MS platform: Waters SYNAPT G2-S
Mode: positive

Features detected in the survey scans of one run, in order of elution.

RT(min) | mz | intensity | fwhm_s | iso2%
13.06 | 111.092 | 1.1e3 | 239 | -
13.06 | 199.181 | 1.0e3 | 108 | -
13.06 | 178.133 | 6.8e2 | 31 | -
13.06 | 303.104 | 4.7e2 | 24 | -
13.06 | 161.107 | 4.7e2 | 64 | -
13.06 | 189.052 | 3.1e2 | 56 | -
13.11 | 162.103 | 1.0e3 | 230 | -
13.11 | 191.129 | 5.0e2 | 25 | -
13.11 | 133.077 | 4.8e2 | 35 | -
13.11 | 103.075 | 3.9e2 | 77 | -
13.11 | 505.166 | 3.5e2 | 202 | -
13.11 | 229.105 | 3.5e2 | 56 | -
13.11 | 173.107 | 2.9e2 | 56 | -
13.19 | 148.087 | 2.4e3 | 28 | -
13.19 | 125.107 | 1.9e3 | 240 | -
13.19 | 377.120 | 1.0e3 | 220 | -
13.19 | 107.060 | 9.3e2 | 25 | -
13.19 | 259.915 | 6.5e2 | 33 | -
13.19 | 751.793 | 5.3e2 | 20 | -
13.19 | 240.004 | 5.1e2 | 20 | -
13.19 | 412.844 | 5.1e2 | 20 | -
13.19 | 174.103 | 4.3e2 | 33 | -
13.19 | 179.129 | 4.0e2 | 63 | -
13.19 | 154.097 | 4.0e2 | 36 | -
13.19 | 292.071 | 3.9e2 | 103 | -
13.19 | 149.108 | 3.5e2 | 16 | -
13.19 | 274.098 | 3.3e2 | 51 | -
13.25 | 146.981 | 2.1e3 | 48 | -
13.25 | 375.213 | 2.0e3 | 240 | -
13.25 | 122.097 | 1.4e3 | 232 | -
13.25 | 110.071 | 1.1e3 | 48 | -
13.25 | 139.915 | 1.1e3 | 20 | -
13.25 | 290.074 | 1.0e3 | 36 | -
13.25 | 782.734 | 9.5e2 | 20 | -
13.25 | 178.123 | 8.5e2 | 25 | -
13.25 | 249.048 | 7.9e2 | 20 | -
13.25 | 255.121 | 7.4e2 | 28 | -
13.25 | 291.863 | 6.2e2 | 12 | -
13.25 | 631.111 | 5.9e2 | 23 | -
13.25 | 177.113 | 5.8e2 | 84 | -
13.25 | 123.941 | 5.4e2 | 15 | -
13.25 | 449.197 | 4.2e2 | 51 | -
13.25 | 168.113 | 3.9e2 | 15 | -
13.25 | 190.109 | 3.7e2 | 40 | -
13.25 | 366.240 | 3.4e2 | 28 | -
13.25 | 595.229 | 2.6e2 | 56 | -
13.25 | 241.177 | 2.3e2 | 20 | -
13.31 | 190.912 | 2.9e3 | 25 | -
13.31 | 371.163 | 2.4e3 | 20 | -
13.31 | 387.135 | 1.6e3 | 12 | -
13.31 | 264.844 | 1.3e3 | 28 | -
13.31 | 384.844 | 1.3e3 | 17 | -
13.31 | 494.811 | 1.2e3 | 33 | -
13.31 | 436.857 | 1.2e3 | 12 | -
13.31 | 426.821 | 1.2e3 | 17 | -
13.31 | 368.871 | 9.9e2 | 17 | -
13.31 | 112.896 | 9.1e2 | 64 | -
13.31 | 403.110 | 8.9e2 | 12 | -
13.31 | 206.886 | 8.8e2 | 28 | -
13.31 | 164.128 | 8.8e2 | 28 | -
13.31 | 824.716 | 8.3e2 | 12 | -
13.31 | 250.868 | 8.2e2 | 17 | -
13.31 | 672.767 | 8.0e2 | 20 | -
13.31 | 468.804 | 7.9e2 | 12 | -
13.31 | 290.846 | 7.8e2 | 24 | -
13.31 | 562.795 | 7.7e2 | 17 | -
13.31 | 588.805 | 7.4e2 | 17 | -
13.31 | 108.081 | 7.2e2 | 25 | -
13.31 | 782.719 | 6.8e2 | 25 | -
13.31 | 386.841 | 6.4e2 | 17 | -
13.31 | 136.087 | 6.2e2 | 44 | -
13.31 | 234.894 | 5.7e2 | 17 | -
13.31 | 139.087 | 5.7e2 | 28 | -
13.31 | 114.894 | 5.4e2 | 25 | -
13.31 | 400.818 | 5.4e2 | 17 | -
13.31 | 229.068 | 5.1e2 | 33 | -
13.31 | 344.859 | 4.4e2 | 15 | -
13.31 | 646.755 | 3.7e2 | 53 | -
13.39 | 166.098 | 2.1e3 | 20 | -
13.39 | 134.072 | 8.3e2 | 48 | -
13.39 | 216.922 | 4.9e2 | 32 | -
13.45 | 101.964 | 2.5e3 | 12 | -
13.45 | 133.063 | 1.2e3 | 21 | -
13.45 | 174.090 | 4.1e2 | 28 | -
13.53 | 156.890 | 2.9e3 | 13 | -
13.53 | 213.889 | 2.1e3 | 13 | -
13.53 | 197.916 | 1.6e3 | 13 | -
13.53 | 109.959 | 4.1e2 | 20 | -
13.53 | 244.916 | 3.5e2 | 20 | -
13.53 | 177.958 | 3.2e2 | 28 | -
13.53 | 118.065 | 3.2e2 | 84 | -
13.53 | 134.942 | 3.2e2 | 36 | -
13.53 | 270.886 | 2.6e2 | 52 | -
13.58 | 115.979 | 6.9e2 | 20 | -
13.58 | 127.979 | 4.7e2 | 32 | -
13.58 | 290.858 | 4.2e2 | 24 | -
13.58 | 229.859 | 3.1e2 | 20 | -
13.66 | 111.968 | 1.3e3 | 41 | -
13.66 | 375.852 | 6.9e2 | 20 | -
13.66 | 124.977 | 6.0e2 | 28 | -
13.66 | 265.863 | 3.2e2 | 44 | -
13.66 | 192.937 | 2.7e2 | 23 | -
13.66 | 154.989 | 1.9e2 | 24 | -
13.72 | 247.892 | 2.1e3 | 39 | -
13.72 | 201.887 | 1.4e3 | 47 | -
13.72 | 145.929 | 1.3e3 | 44 | -
13.72 | 279.864 | 1.1e3 | 43 | -
13.72 | 116.975 | 1.0e3 | 41 | -
13.72 | 191.933 | 9.9e2 | 34 | -
13.72 | 258.885 | 9.2e2 | 36 | -
13.72 | 100.932 | 7.0e2 | 41 | -
13.72 | 149.954 | 6.9e2 | 28 | -
13.72 | 396.790 | 6.4e2 | 31 | -
13.72 | 260.861 | 5.9e2 | 43 | -
13.72 | 174.877 | 4.9e2 | 28 | -
13.72 | 137.947 | 4.1e2 | 31 | -
13.72 | 347.816 | 3.9e2 | 32 | -
13.72 | 210.939 | 3.3e2 | 47 | -
13.72 | 211.933 | 3.0e2 | 51 | -
13.72 | 229.882 | 2.0e2 | 34 | -
13.72 | 149.023 | 1.9e2 | 59 | -
13.78 | 172.977 | 2.2e3 | 44 | -
13.78 | 124.956 | 1.6e3 | 47 | -
13.78 | 101.940 | 1.5e3 | 44 | -
13.78 | 135.992 | 1.2e3 | 32 | -
13.78 | 392.814 | 1.2e3 | 44 | -
13.78 | 218.867 | 1.1e3 | 23 | -
13.78 | 219.898 | 9.9e2 | 32 | -
13.78 | 219.929 | 7.9e2 | 44 | -
13.78 | 139.963 | 6.9e2 | 32 | -
13.78 | 186.956 | 6.1e2 | 36 | -
13.78 | 285.882 | 5.9e2 | 23 | -
13.78 | 196.409 | 5.7e2 | 16 | -
13.78 | 136.463 | 5.4e2 | 20 | -
13.78 | 173.868 | 3.9e2 | 32 | -
13.78 | 127.457 | 3.8e2 | 16 | -
13.78 | 112.977 | 3.8e2 | 43 | -
13.78 | 297.836 | 3.8e2 | 28 | -
13.78 | 202.895 | 3.8e2 | 28 | -
13.78 | 261.907 | 3.7e2 | 43 | -
13.78 | 122.969 | 3.2e2 | 24 | -
13.78 | 178.910 | 2.9e2 | 63 | -
13.78 | 128.950 | 2.6e2 | 32 | -
13.78 | 314.826 | 2.1e2 | 28 | -
13.78 | 193.941 | 1.4e2 | 31 | -
13.85 | 131.950 | 2.1e3 | 39 | -
13.85 | 303.883 | 1.7e3 | 28 | -
13.85 | 275.888 | 1.7e3 | 47 | -
13.85 | 411.755 | 1.2e3 | 34 | -
13.85 | 172.861 | 1.0e3 | 24 | -
13.85 | 217.860 | 9.4e2 | 28 | -
13.85 | 188.938 | 8.3e2 | 36 | -
13.85 | 246.863 | 7.1e2 | 41 | -
13.85 | 322.889 | 7.0e2 | 24 | -
13.85 | 160.964 | 7.0e2 | 28 | -
13.85 | 192.920 | 6.7e2 | 32 | -
13.85 | 131.962 | 6.3e2 | 31 | -
13.85 | 138.960 | 5.9e2 | 24 | -
13.85 | 287.916 | 5.8e2 | 31 | -
13.85 | 367.830 | 5.0e2 | 24 | -
13.85 | 187.405 | 4.5e2 | 28 | -
13.85 | 185.893 | 4.2e2 | 44 | -
13.85 | 240.391 | 4.2e2 | 28 | -
13.85 | 129.982 | 4.0e2 | 32 | -
13.85 | 210.407 | 3.8e2 | 16 | -
13.85 | 259.866 | 3.7e2 | 31 | -
13.85 | 110.961 | 3.2e2 | 70 | -
13.85 | 337.857 | 3.2e2 | 24 | -
13.85 | 146.953 | 2.9e2 | 28 | -
13.85 | 171.420 | 2.9e2 | 28 | -
13.85 | 408.853 | 2.8e2 | 39 | -
13.85 | 233.880 | 2.8e2 | 24 | -
13.85 | 261.856 | 2.7e2 | 31 | -
13.85 | 226.394 | 2.7e2 | 23 | -
13.85 | 297.874 | 2.6e2 | 51 | -
13.85 | 116.927 | 2.4e2 | 59 | -
13.91 | 234.863 | 1.3e3 | 28 | -
13.91 | 276.883 | 1.3e3 | 31 | -
13.91 | 177.902 | 7.6e2 | 43 | -
13.91 | 367.826 | 7.1e2 | 39 | -
13.91 | 389.815 | 5.2e2 | 39 | -
13.91 | 142.931 | 4.9e2 | 36 | -
13.91 | 293.854 | 4.2e2 | 24 | -
13.91 | 248.357 | 3.7e2 | 16 | -
13.91 | 180.918 | 3.4e2 | 28 | -
13.91 | 130.978 | 3.2e2 | 28 | -
13.91 | 231.959 | 2.2e2 | 24 | -
13.91 | 367.891 | 1.9e2 | 31 | -
13.91 | 228.890 | 1.8e2 | 47 | -
13.91 | 361.818 | 1.5e2 | 32 | -
13.99 | 197.908 | 9.6e2 | 52 | -
13.99 | 177.966 | 4.8e2 | 48 | -
13.99 | 240.890 | 3.6e2 | 24 | -
13.99 | 291.863 | 3.4e2 | 43 | -
13.99 | 224.905 | 3.4e2 | 28 | -
13.99 | 128.971 | 3.3e2 | 48 | -
13.99 | 303.075 | 3.0e2 | 24 | -
13.99 | 156.966 | 3.0e2 | 44 | -
13.99 | 414.273 | 2.6e2 | 43 | -
13.99 | 243.904 | 2.3e2 | 28 | -
13.99 | 409.761 | 2.1e2 | 28 | -
13.99 | 379.783 | 2.0e2 | 31 | -
13.99 | 234.931 | 1.5e2 | 28 | -
14.05 | 191.940 | 2.5e3 | 55 | -
14.05 | 149.907 | 7.5e2 | 63 | -
14.05 | 234.943 | 5.1e2 | 28 | -
14.05 | 169.907 | 4.7e2 | 31 | -
14.05 | 138.964 | 4.4e2 | 28 | -
14.05 | 246.891 | 4.3e2 | 31 | -
14.05 | 280.866 | 3.8e2 | 39 | -
14.05 | 445.802 | 3.7e2 | 20 | -
14.05 | 251.898 | 3.4e2 | 44 | -
14.05 | 335.859 | 3.0e2 | 24 | -
14.05 | 257.884 | 1.7e2 | 47 | -
14.12 | 270.907 | 6.8e2 | 39 | -
14.12 | 222.960 | 6.8e2 | 51 | -
14.12 | 169.933 | 5.1e2 | 70 | -
14.12 | 183.933 | 2.2e2 | 23 | -
14.12 | 340.836 | 1.1e2 | 20 | -
14.18 | 153.912 | 6.1e2 | 44 | -
14.18 | 194.941 | 2.3e2 | 40 | -
14.18 | 131.970 | 2.2e2 | 31 | -
14.18 | 207.943 | 2.2e2 | 59 | -
14.24 | 210.931 | 3.1e2 | 24 | -
14.24 | 247.882 | 3.0e2 | 55 | -
14.32 | 413.763 | 1.9e2 | 47 | -
14.32 | 195.929 | 1.9e2 | 28 | -
14.32 | 194.948 | 1.8e2 | 34 | -
14.37 | 244.915 | 2.0e2 | 28 | -
14.37 | 432.771 | 1.7e2 | 39 | -
14.37 | 194.955 | 1.6e2 | 36 | -
14.45 | 270.903 | 4.8e2 | 47 | -
14.45 | 335.867 | 2.1e2 | 21 | -
14.51 | 286.920 | 1.1e3 | 70 | -
14.51 | 251.903 | 4.8e2 | 48 | -
14.51 | 247.895 | 3.3e2 | 32 | -
14.51 | 221.163 | 2.4e2 | 19 | -
14.51 | 274.889 | 2.2e2 | 48 | -
14.51 | 295.871 | 2.1e2 | 47 | -
14.51 | 325.861 | 2.0e2 | 28 | -
14.51 | 149.961 | 1.2e2 | 39 | -
14.58 | 130.066 | 1.4e2 | 23 | -
14.64 | 327.908 | 1.9e2 | 23 | -
14.64 | 343.810 | 1.5e2 | 24 | -
14.70 | 227.948 | 1.5e2 | 28 | -
